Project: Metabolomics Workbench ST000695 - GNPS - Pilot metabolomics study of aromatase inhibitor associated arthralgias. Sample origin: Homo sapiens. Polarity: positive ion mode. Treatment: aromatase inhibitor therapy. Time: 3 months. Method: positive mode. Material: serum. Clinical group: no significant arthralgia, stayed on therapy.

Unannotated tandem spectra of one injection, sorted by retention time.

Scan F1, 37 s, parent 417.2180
417.2158;100
119.0847;62
120.0882;42
121.0910;13
135.0795;3
136.0837;3
399.1999;2

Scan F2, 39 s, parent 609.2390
195.0353;100
609.2406;42
116.9676;8

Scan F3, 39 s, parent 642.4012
415.2122;100
119.0847;36
228.1964;24
432.2455;12
135.0763;6
281.1354;5
129.0554;4
135.0845;4

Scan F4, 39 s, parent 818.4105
415.2120;100
432.2388;49
387.1783;19
818.4095;15
119.0859;10
404.2066;9
281.1373;5
135.0801;3

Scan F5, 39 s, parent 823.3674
437.1927;100
823.3664;16
409.1619;15
453.1745;6

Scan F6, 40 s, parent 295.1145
133.0671;100
105.0713;24
277.2189;20
116.9654;14
237.0788;12
277.2453;11
161.0941;8
133.0987;4
99.0451;3

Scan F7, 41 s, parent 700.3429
286.1430;100
454.1739;32
453.1677;18
415.2101;11
201.0548;6
432.2312;4

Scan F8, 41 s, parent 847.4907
415.2110;100
416.2155;97
432.2376;40
433.2420;39
119.0858;16
281.1386;9
135.0809;5
120.0891;5
282.1416;4

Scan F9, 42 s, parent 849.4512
416.2138;100
417.2167;95
415.2113;52
849.4503;49
434.2433;46
433.2401;46
418.2198;44
435.2465;23
432.2377;22
119.0855;18
120.0892;9
281.1376;7
282.1400;6
135.0809;4
283.1418;3

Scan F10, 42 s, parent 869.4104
455.1690;100
454.1716;60
453.1674;39

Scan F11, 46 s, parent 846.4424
415.2108;100
432.2379;36
846.4423;12
119.0859;11
281.1389;9
135.0806;4

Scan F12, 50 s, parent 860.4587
429.2264;100
446.2526;54
415.2097;15
432.2348;6
437.1956;6
119.0851;6
133.1028;4

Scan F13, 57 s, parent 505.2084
393.0897;100
449.1454;85
337.0178;39
423.1483;26
488.2783;23
337.0341;18
195.0357;13
416.2194;10
246.2351;9
119.0887;8
407.1577;8
488.4051;6
488.2375;6
105.0695;6
163.0157;4
488.3545;4
447.1994;4
408.3632;4
59.0647;4

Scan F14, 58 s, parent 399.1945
343.1296;100
399.1935;73
119.0842;20
287.0686;16
227.0458;11
338.9677;8
235.1482;6
339.2203;6
83.0507;6
175.0164;5
283.1084;5
256.9620;4

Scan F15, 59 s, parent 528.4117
528.4052;100
230.2456;41
472.1319;39
511.3914;27
493.3823;26
475.3817;12
471.1281;11
327.2231;6
511.2558;6
511.2765;5
457.3481;4
119.0851;4
371.2153;4
297.2404;4
159.1399;4
439.3839;3
429.2164;3
115.1122;3
133.0968;3
223.1641;3
315.2313;3
279.2235;3
415.2058;2
231.2455;2
135.0792;2
207.1805;2
114.0930;2
87.0395;2

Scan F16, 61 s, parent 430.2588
133.0646;100
251.1279;81
430.2582;73
413.1971;16
385.1973;14
279.1218;11
119.0851;4
395.1899;4

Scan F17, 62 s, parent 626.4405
230.2469;100
626.4412;36
591.4559;10
566.2739;8
609.4627;5
573.4498;5
545.4584;4
609.2905;3
279.2335;3

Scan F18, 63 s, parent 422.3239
405.1597;100
349.0966;93
422.3258;77
293.0341;17
175.0150;7
195.0356;6
363.2431;3

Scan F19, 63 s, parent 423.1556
423.1566;100
350.1000;19
349.0887;9
406.1613;8
294.0330;4
175.0206;3
195.0388;2
176.0131;1
59.0627;1

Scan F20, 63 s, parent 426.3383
409.3196;100
409.2869;20
101.0639;19
409.1685;13
409.2672;13
265.1584;11
217.1237;10
215.1940;10
409.2021;7
59.0608;6
277.2246;5
195.0379;5
89.0588;3

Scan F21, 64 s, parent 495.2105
495.2127;100
184.0728;11
435.1625;11
59.0632;3
195.0329;1
185.0702;1

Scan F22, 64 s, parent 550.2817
550.2764;100
505.2191;29
385.1765;21
105.0697;17
265.1088;17
533.2403;16
477.1836;12
505.2499;9
119.0479;7
515.3652;7
533.2744;6
399.1779;5
533.1522;4
449.1558;4
367.1538;4
477.1603;3
129.0540;2
191.1285;1

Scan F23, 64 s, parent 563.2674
563.2753;100
195.0353;29
59.0634;23
116.9643;3
116.9754;3

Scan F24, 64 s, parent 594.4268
594.4238;100
577.2728;60
467.1603;33
585.9197;28
443.2032;23
119.0866;21
493.1692;16
195.0306;16
572.4152;14
532.2710;14
89.0628;10
281.1501;10
177.1139;8
101.0968;6
147.1009;5
59.0533;5
217.1777;4
83.0884;4
133.0844;3
457.1765;3

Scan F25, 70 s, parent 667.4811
667.4844;100
658.9642;22
570.4753;15
473.2643;11
650.2944;9
195.0352;9
606.2866;4
89.0600;4
401.1877;4
221.1531;3
253.0845;2
59.0529;1

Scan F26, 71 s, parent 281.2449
151.0273;100
150.0271;80
149.0236;72
263.2375;17
207.0947;7
123.0320;7
100.9730;7
159.0345;6
81.0712;6
225.0974;5
135.0826;4
107.0887;4
153.9141;4
221.0493;3
206.0896;3

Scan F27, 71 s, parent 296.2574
149.0233;100
279.1578;21
205.0858;11
296.2584;5
121.0276;4

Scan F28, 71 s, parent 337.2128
59.0626;100
337.2103;49
279.0948;27
133.0661;11
277.1159;6
159.1172;4
259.9564;4
119.0820;4
201.0484;3

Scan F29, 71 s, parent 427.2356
427.2333;100
59.0628;32
335.1954;12
195.0393;7
59.0869;3
119.0882;3
102.0627;2
119.0805;1
100.1119;1

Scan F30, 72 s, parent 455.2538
455.2541;100
59.0619;71
419.3406;5
274.9423;4

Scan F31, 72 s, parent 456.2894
456.2868;100
156.1384;19
59.0629;12
98.1011;4
397.2069;3
439.3444;3
421.3265;2
439.2978;2
60.0654;2
70.0716;2
438.2675;2
239.1432;1

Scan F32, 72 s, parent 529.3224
529.3301;100
512.4059;14
59.0625;10
133.0872;6
134.0896;1

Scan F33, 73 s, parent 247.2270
247.2303;100
107.0684;24
57.0729;22
71.0841;12
55.0599;11
89.0595;10
230.1471;6
171.0978;5

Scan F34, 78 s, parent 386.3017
59.0634;100
369.2052;27
313.1231;25
119.0867;17
327.0711;15
219.1361;14
369.2898;12
351.2085;10
173.1297;7
159.0755;7
203.1035;6
201.1292;6
145.0987;5
133.0629;5
69.0726;4
173.0979;4
369.1745;4
351.3117;4
333.2706;4

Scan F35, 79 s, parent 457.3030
457.3006;100
59.0619;34
397.2274;30
337.2055;27
156.1376;12
256.9626;12
161.1329;7
133.0931;4
293.0031;4
60.0635;4
274.9832;2
213.1435;2

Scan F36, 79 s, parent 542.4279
483.2490;100
542.4218;25
371.2276;9
337.2750;8
146.9824;7
104.1075;7
359.2548;4
525.1823;3

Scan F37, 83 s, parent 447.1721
195.0370;100
447.1760;66
391.1009;64
335.0571;36
161.0349;33
253.0854;32
59.0623;30
116.9640;16
429.3346;15
391.1121;15
389.0577;14
267.1552;12
211.1660;11
389.0765;10

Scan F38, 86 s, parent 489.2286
489.2281;100
59.0634;34
416.2191;7
133.0665;6
250.1225;6
249.1118;6
429.1639;5
105.0707;5
195.0377;4
119.0877;3
436.3725;2
472.2723;2
250.1106;2
232.1073;2
120.0911;2
134.0688;2
472.2882;1
415.2016;1
332.1229;1

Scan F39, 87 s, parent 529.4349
529.4296;100
388.2946;20
59.0638;18
512.4052;8
409.1800;6
195.0360;6
471.3713;6
469.1490;6
527.6275;5
469.1766;4
113.0925;4
335.1208;4
471.4010;4
527.4930;4
484.2812;3
335.1583;3
89.0588;2
335.2035;2
335.2345;2
217.0216;2
185.0096;1
469.2557;1
335.1474;1
335.2216;1
333.1306;1

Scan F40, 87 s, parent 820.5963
820.5994;100
542.3215;12
635.3825;11
133.0872;2
177.1117;2
803.5776;1
518.3267;1
803.3041;1
483.2520;1
89.0609;1
221.1397;1

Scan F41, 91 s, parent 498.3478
498.3459;100
184.0744;40
185.0784;16
186.0780;16
372.9739;6
481.3691;5
480.3448;4
125.0004;3
177.1102;2
133.1078;2
481.3244;2
481.4019;2
481.1232;2
86.0969;2
438.1335;1
327.1986;1

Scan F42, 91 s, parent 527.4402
527.4378;100
59.0631;34
328.2120;17
219.1713;12
113.0990;8
509.2649;7
195.0329;7
95.0930;6
104.1071;5
239.0026;5
333.1575;4
467.1517;2
430.3239;2
184.0767;1

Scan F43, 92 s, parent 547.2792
547.2786;100
184.0736;63
195.0366;28
529.3444;24
530.3786;24
185.0747;19
59.0620;14
104.1075;10
119.0847;5
427.0202;4
404.2458;3
401.1535;3
487.0437;3
427.0017;3
116.9665;3
530.3138;3
133.0862;3
124.9938;2
86.1006;2
217.0152;2
105.1086;2
318.1827;2

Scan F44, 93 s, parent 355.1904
355.1878;100
159.1136;89
188.1155;73
119.0827;58
234.8976;54
205.1177;51
187.1113;48
273.1841;29

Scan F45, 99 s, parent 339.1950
189.1276;100
133.0654;56
158.9967;11
98.9763;8
219.0181;6
177.0067;5
256.9641;5
114.9582;5

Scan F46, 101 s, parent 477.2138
435.1722;100
477.2111;91
229.0018;36
183.0449;24
432.2198;16
117.0095;10
432.1989;5
59.0593;4
195.0338;3
165.0267;3

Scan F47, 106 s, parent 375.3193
375.3235;100
155.1057;11
172.1305;8
104.0971;7
247.1009;4
217.0238;4
95.0855;3
147.1196;2
314.9866;2
295.2088;2
125.0942;2
256.9678;2
109.0969;2
169.1221;2
217.1871;1
149.1379;1
59.0620;1

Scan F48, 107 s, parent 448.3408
431.2115;100
448.3392;34
340.2112;26
348.7235;17
243.1538;8
133.0897;6
389.2647;5
89.0609;5
439.8327;4
177.1113;3

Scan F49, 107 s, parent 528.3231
528.3231;100
469.2845;26
511.3623;11
493.4064;10
501.2195;6
511.3096;5
387.2947;4
478.3237;3
119.0849;3
195.1373;3
415.2083;3
510.2927;2
104.1101;2
162.9466;2
475.3790;2
104.1029;1

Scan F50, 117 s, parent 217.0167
155.0692;100
173.0813;57
98.9781;30
127.0812;26
83.0521;21
115.9610;16
101.0590;15
111.0401;12
175.9903;10
133.9712;9
55.0541;8
113.0584;8
199.0983;8

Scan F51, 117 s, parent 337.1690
337.1665;100
151.0966;40
319.1916;29
320.2998;28
170.9958;24
152.0989;22
124.9931;15
211.0249;14
239.0602;13
156.9773;12
89.0599;12
335.1518;11
225.0399;11
217.0318;10
165.0211;10
122.9749;10
320.2837;9
213.0417;9
185.0088;8
191.0169;6
167.0347;6
134.0862;6
253.0774;6
139.0046;5
133.0801;5
168.9789;5
148.9908;5
223.0232;4
